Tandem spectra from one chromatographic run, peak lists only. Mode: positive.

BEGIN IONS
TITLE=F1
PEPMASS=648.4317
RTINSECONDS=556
119.0503 6
139.0369 7
148.0853 10
149.0981 6
184.0741 28
202.1051 7
233.1961 7
234.2056 9
271.1194 6
277.2126 21
289.9006 6
321.2450 9
361.0137 6
387.0052 6
393.2960 7
433.1621 6
482.2437 7
529.1937 7
604.4108 8
623.4116 6
646.3842 10
648.4344 100
END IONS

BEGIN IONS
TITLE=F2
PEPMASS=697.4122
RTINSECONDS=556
86.0971 9
113.0621 3
127.0537 4
133.0605 3
135.1147 4
184.0769 12
186.0829 4
197.0433 3
204.0862 8
246.9536 3
255.0922 4
264.2691 5
282.2734 3
315.1375 6
355.1862 3
362.1807 3
393.3017 3
447.2161 5
548.5496 3
641.0705 6
678.3941 4
697.4161 100
END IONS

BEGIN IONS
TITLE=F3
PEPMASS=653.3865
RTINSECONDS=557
125.0017 2
140.0666 2
155.0296 3
184.0744 17
185.0121 2
185.0792 6
216.0651 2
311.0544 2
320.2077 2
356.9829 2
362.1084 2
370.8425 2
403.1750 2
403.2037 3
426.1637 2
495.1010 2
501.2498 2
631.7133 2
650.4393 7
651.4255 2
651.5609 3
653.3882 100
END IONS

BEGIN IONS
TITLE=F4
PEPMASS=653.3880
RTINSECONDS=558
123.0427 5
133.0800 5
138.0302 5
139.0342 4
140.0737 6
147.0660 5
171.0093 4
184.0739 78
185.0776 8
224.0343 5
234.8777 4
294.1278 5
359.9376 5
424.3183 6
448.2254 6
478.2956 6
485.2016 5
574.1096 5
608.0617 5
614.4339 6
650.4304 11
653.3849 100
END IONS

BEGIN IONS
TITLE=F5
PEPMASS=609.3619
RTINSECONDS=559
121.0625 3
126.9713 5
139.0392 3
141.0726 3
147.0832 2
184.0716 9
193.0819 2
208.0656 2
256.9870 3
287.1446 5
291.0179 2
328.0045 3
337.2013 4
421.2507 2
441.3029 3
475.2789 2
502.3208 3
503.3405 3
508.3660 3
563.3586 3
589.7293 3
609.3603 100
END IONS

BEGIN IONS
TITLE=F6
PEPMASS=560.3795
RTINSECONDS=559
86.0988 18
117.0710 25
121.0621 39
133.0859 26
154.1309 16
165.0898 30
233.1921 20
234.1898 23
243.0779 17
271.1498 19
277.2170 38
315.1402 18
399.2662 19
403.2342 32
409.2862 19
413.2729 26
415.2223 18
515.3766 20
543.9888 17
556.3177 20
558.6791 22
560.3782 100
END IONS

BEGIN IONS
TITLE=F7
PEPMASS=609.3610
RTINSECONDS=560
137.0629 4
140.0734 4
142.0250 5
184.0704 13
195.0989 4
212.9006 4
229.1108 4
264.2642 4
282.0168 5
313.6861 4
331.2175 4
369.1986 4
411.7785 5
457.0623 4
506.3541 5
528.8293 4
537.2723 6
553.6476 4
606.4263 7
607.2795 6
607.4357 5
609.3617 100
END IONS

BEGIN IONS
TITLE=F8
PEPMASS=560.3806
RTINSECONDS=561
95.0445 41
97.9929 45
137.0658 59
146.9731 40
147.0799 42
155.9713 41
178.1512 49
184.0748 100
194.9386 45
233.1941 60
237.1509 43
240.0265 41
255.1085 42
271.1125 42
305.1063 47
319.2031 48
404.2309 86
429.2043 50
468.7177 43
492.2343 59
515.3560 67
529.2402 42
END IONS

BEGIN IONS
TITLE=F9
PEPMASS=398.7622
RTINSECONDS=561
123.1160 8
124.9965 5
171.0303 8
172.9524 4
184.0770 4
207.0959 6
209.0814 4
249.2179 6
264.2637 6
270.9566 6
275.1247 9
280.1398 5
295.2051 4
313.2020 4
319.1955 14
320.2003 10
331.2136 10
337.0821 6
337.2036 100
338.2114 9
355.2135 12
378.9365 5
END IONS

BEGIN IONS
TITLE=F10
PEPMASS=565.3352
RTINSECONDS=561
125.0010 3
167.1132 3
175.0289 3
180.1153 3
184.0752 4
203.1034 3
257.1115 3
300.9129 4
312.7489 4
319.1925 5
337.2060 5
341.3108 4
344.1433 3
366.2030 4
398.7636 3
415.2186 3
424.9085 3
437.2899 3
456.7217 3
498.7571 4
533.3138 4
565.3359 100
END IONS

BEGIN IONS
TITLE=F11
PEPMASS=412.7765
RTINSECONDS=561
86.0991 15
97.0675 8
119.0168 7
163.0144 17
180.9558 6
224.1159 6
319.1960 28
321.2026 10
331.2149 9
332.2314 7
337.2064 100
338.2050 14
339.2119 13
341.2363 10
343.3009 6
345.2076 34
346.2164 11
347.0256 7
355.2170 21
359.2487 13
363.2183 46
364.2296 21
END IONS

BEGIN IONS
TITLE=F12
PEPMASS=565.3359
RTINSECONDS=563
89.0602 5
97.0658 6
159.0719 5
184.0697 8
221.1024 7
223.9927 5
281.2933 5
293.1675 5
315.1475 5
324.1973 5
337.2045 9
394.9141 5
398.7701 11
399.2621 5
404.4377 5
425.3288 7
428.7319 6
453.2243 5
478.3271 8
503.3591 6
521.4012 5
565.3359 100
END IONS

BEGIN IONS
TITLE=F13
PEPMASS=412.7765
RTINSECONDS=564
86.0980 24
99.1181 8
132.0247 8
154.9424 8
163.0170 29
167.0358 8
174.0021 8
183.0729 8
318.0397 8
319.1932 24
331.2155 8
337.2015 100
338.2048 30
339.2213 9
341.2348 9
345.2100 87
355.2195 10
363.2167 39
369.1543 8
370.1606 9
392.7657 8
412.7723 45
END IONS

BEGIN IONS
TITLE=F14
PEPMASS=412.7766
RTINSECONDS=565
83.0845 5
86.0978 14
147.0853 6
162.9467 5
163.0152 13
171.0322 9
243.0924 5
319.1935 33
323.2328 5
331.0933 5
331.2142 8
337.2092 100
338.2095 15
339.2189 8
342.2116 5
343.1959 8
345.2112 47
350.6834 6
355.2116 13
358.2432 9
359.2516 7
363.2238 25
END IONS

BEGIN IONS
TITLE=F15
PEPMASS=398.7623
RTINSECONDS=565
87.0995 8
105.0026 8
113.0687 14
123.1180 10
125.1376 10
160.9971 14
171.0423 9
180.9590 8
185.0754 9
200.0490 14
216.9804 8
239.2382 13
249.1173 8
279.0141 9
319.1916 47
319.3408 11
337.2038 100
338.2013 21
339.2190 13
397.1872 17
397.2170 10
398.7605 15
END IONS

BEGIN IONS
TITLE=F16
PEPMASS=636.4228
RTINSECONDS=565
86.0968 4
110.0977 4
114.9538 4
117.0782 4
124.0450 4
125.0021 4
184.0739 100
185.0794 6
219.1684 4
224.1246 4
234.9078 4
319.1965 4
329.1871 5
346.7500 5
357.8242 5
383.9576 5
411.2299 4
506.3593 4
508.3049 4
516.9485 4
631.0027 4
636.4210 53
END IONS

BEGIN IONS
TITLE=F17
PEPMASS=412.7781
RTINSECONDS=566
81.0705 5
86.0999 7
161.1311 5
163.0139 9
165.0907 8
173.0519 8
191.0253 5
247.0981 5
315.0131 5
319.1974 33
320.1967 5
324.2262 6
337.2054 100
338.2022 11
339.2183 8
341.1995 12
345.2067 49
346.2186 6
355.2166 17
359.2514 6
363.2213 18
394.3003 7
END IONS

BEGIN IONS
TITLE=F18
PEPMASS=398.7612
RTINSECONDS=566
79.9446 5
110.9749 5
121.0640 7
125.0009 6
125.0972 6
136.9314 6
149.1345 5
150.0326 7
184.0717 16
221.0890 7
223.0650 5
311.0817 5
317.1791 8
319.1928 26
329.2209 7
334.8200 5
337.2046 100
338.1991 9
339.2139 9
355.2175 12
361.0440 5
379.3185 5
END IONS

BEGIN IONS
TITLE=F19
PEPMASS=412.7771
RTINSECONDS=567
86.0989 32
105.0034 6
124.9994 20
171.0180 6
180.9582 8
184.0768 16
195.0661 6
225.1116 6
271.1610 8
295.2014 17
319.1924 26
320.2090 7
321.2130 6
331.2113 18
337.2092 100
338.2073 22
339.2221 14
345.2149 31
355.2178 6
363.2183 27
364.2227 9
412.7774 20
END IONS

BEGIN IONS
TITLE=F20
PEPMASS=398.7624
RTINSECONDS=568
82.0763 8
86.1010 9
87.1010 9
109.0647 10
121.0653 9
142.9713 8
149.1350 8
156.0178 10
163.0146 10
222.9744 8
236.9863 8
252.9608 12
296.1836 11
319.1974 24
320.1945 12
331.2235 9
333.2193 11
337.2061 100
338.2083 32
379.3160 8
389.9719 9
398.7681 18
END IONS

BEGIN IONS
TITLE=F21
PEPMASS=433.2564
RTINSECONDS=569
86.0987 8
88.0412 14
99.9845 9
109.0634 9
131.0976 7
133.0970 8
136.0806 8
154.9383 8
261.2248 7
271.2364 7
311.2094 12
316.9536 7
331.2161 8
335.1582 7
337.1962 8
355.2125 13
355.3094 9
362.1925 9
367.1740 6
387.1437 10
423.3139 8
433.2580 100
END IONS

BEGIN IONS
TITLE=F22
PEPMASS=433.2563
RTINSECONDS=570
80.9463 7
140.0486 8
151.0823 15
166.0692 8
167.0688 7
184.0724 7
209.1160 8
256.9553 9
265.0660 7
328.1549 8
336.1116 8
339.2209 11
352.2039 7
367.1262 8
368.3472 13
372.1888 7
375.7772 6
383.9797 9
390.2141 10
412.7570 7
416.2606 7
433.2556 100
END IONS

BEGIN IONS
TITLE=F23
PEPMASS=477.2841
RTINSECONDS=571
123.0395 13
143.0867 15
163.0161 11
171.1027 12
186.9550 13
191.0007 12
245.9525 15
251.0442 13
254.8662 13
314.2093 11
316.1251 15
337.2083 16
345.2050 12
351.0698 15
355.2607 12
363.0938 13
363.1821 18
374.9064 13
440.7582 13
466.2697 12
475.2707 14
477.2808 100
END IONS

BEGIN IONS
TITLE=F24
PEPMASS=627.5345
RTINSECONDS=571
85.0973 20
97.1016 16
123.0369 19
166.0677 31
184.0743 100
185.0798 28
213.9098 16
253.0681 17
347.2093 18
351.2204 19
378.7503 17
395.3058 19
456.8759 16
499.0022 20
506.3552 17
507.7438 22
518.0900 20
533.2402 23
544.8243 18
624.0315 16
625.3250 43
627.5376 40
END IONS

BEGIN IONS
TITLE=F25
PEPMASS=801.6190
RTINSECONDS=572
86.0973 9
125.0008 6
146.9814 11
163.0187 5
184.0740 100
185.0764 5
192.9559 3
264.2693 3
311.2065 3
370.6637 2
478.3253 4
504.3564 2
533.0768 3
604.5244 3
614.5505 2
623.5248 4
716.3351 2
747.4818 3
797.5920 3
798.5933 3
799.5443 3
801.6270 11
END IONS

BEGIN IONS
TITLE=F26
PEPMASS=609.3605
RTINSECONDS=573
87.0450 6
123.0411 6
140.0706 6
144.9771 6
153.0533 6
159.0610 9
175.0650 6
184.0721 100
185.0798 11
209.0724 6
212.0026 6
243.0394 6
249.1104 6
341.9812 7
408.7300 8
412.2671 6
414.1122 7
427.1884 6
478.3313 9
581.9199 6
607.5803 6
609.3609 72
END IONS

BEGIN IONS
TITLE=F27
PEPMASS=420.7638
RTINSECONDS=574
86.0976 100
124.9980 32
163.0143 63
164.0370 24
165.9733 33
181.0554 24
184.0731 36
197.0763 36
203.0213 26
205.0275 28
205.0556 26
212.0199 26
219.0984 29
249.1281 28
280.0987 26
333.1457 38
334.1725 61
335.1063 26
335.1634 64
352.1786 28
359.1671 30
375.2260 28
END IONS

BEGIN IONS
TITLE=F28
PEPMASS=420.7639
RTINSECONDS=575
86.0974 100
125.0011 45
138.9990 18
163.9948 17
164.0184 18
165.0645 21
169.0723 21
184.9562 17
189.0086 26
210.0955 22
215.1133 19
216.0654 21
217.0488 19
222.0267 23
229.0498 20
232.0598 16
258.0765 18
335.1632 75
337.1777 18
337.2049 39
361.1841 54
362.1863 36
END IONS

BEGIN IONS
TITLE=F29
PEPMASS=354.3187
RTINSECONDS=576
75.0276 16
101.0425 11
113.0838 23
117.0739 18
123.1159 13
127.0939 11
131.0905 15
139.0114 11
147.0841 20
153.0940 12
167.1649 12
231.1764 12
243.2106 11
289.1688 13
313.2886 59
314.2952 26
331.3026 100
332.3056 36
335.2555 16
347.3880 12
349.3142 21
354.3181 73
END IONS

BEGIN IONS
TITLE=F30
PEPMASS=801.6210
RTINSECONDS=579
86.0970 4
91.0567 3
125.0000 11
146.9793 6
184.0735 100
185.0769 8
186.0788 3
279.0055 2
506.3580 3
528.3267 2
602.5339 2
613.5176 2
621.4863 3
623.4978 4
734.8203 2
747.4905 2
797.5692 3
798.5834 3
799.5496 3
799.6030 2
800.1130 2
801.6259 6
END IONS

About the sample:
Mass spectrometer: maXis 4G
Run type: blank
Project: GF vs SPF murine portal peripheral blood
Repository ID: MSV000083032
